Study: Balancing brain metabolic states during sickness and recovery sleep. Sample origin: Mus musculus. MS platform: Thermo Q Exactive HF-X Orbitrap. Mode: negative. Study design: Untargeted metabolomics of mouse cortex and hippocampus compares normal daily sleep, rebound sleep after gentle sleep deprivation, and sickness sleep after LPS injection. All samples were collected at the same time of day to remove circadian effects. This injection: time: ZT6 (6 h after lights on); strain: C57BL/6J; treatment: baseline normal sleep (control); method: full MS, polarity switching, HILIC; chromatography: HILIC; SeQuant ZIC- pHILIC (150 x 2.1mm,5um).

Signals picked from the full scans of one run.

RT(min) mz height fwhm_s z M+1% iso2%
16.06 627.7876 5.2e5 16 - - -
16.06 612.1174 4.0e5 15 - - -
16.06 368.3835 4.0e5 15 - - -
16.06 643.4492 3.7e5 14 - - -
16.06 683.4404 3.1e5 9 - - -
16.06 870.7044 2.4e5 10 - - -
16.06 447.8476 2.1e5 18 - - -
16.06 894.6897 1.9e5 11 - - -
16.06 250.9397 1.7e5 11 - - -
16.06 100.0015 1.7e5 15 - - -
16.06 480.8338 1.7e5 14 - - -
16.06 843.7032 1.6e5 13 - - -
16.06 415.8586 1.6e5 11 - - -
16.06 440.8860 1.4e5 11 - - -
16.06 612.2792 1.4e5 12 - - -
16.08 162.9429 2.6e5 12 - - -
16.08 806.0466 2.4e5 14 - - -
16.08 84.9906 2.1e5 17 - - -
16.08 382.8726 1.7e5 15 - - -
16.08 841.3682 1.7e5 15 - - -
16.08 185.9713 1.6e5 15 - - -
16.10 206.9497 2.0e6 6 - - -
16.10 717.7426 6.1e5 17 - - -
16.10 876.6897 3.1e5 14 - - -
16.10 590.1267 2.2e5 16 - - -
16.12 642.7791 4.9e5 19 - - -
16.12 375.8688 2.9e5 8 - - -
16.12 447.3474 2.5e5 17 - - -
16.12 796.7067 2.4e5 18 - - -
16.12 666.7618 1.6e5 6 - - -
16.12 196.9158 1.5e5 34 - - -
16.12 559.2971 1.4e5 7 - - -
16.14 101.0607 3.8e6 10 - - -
16.14 78.9590 2.4e6 7 - - -
16.14 639.7611 1.7e5 5 - - -
16.14 560.7973 1.4e5 9 - - -
16.16 467.8215 5.8e5 8 - - -
16.16 478.8126 5.6e5 7 - - -
16.16 487.8185 5.1e5 7 - - -
16.16 456.8309 4.7e5 7 - - -
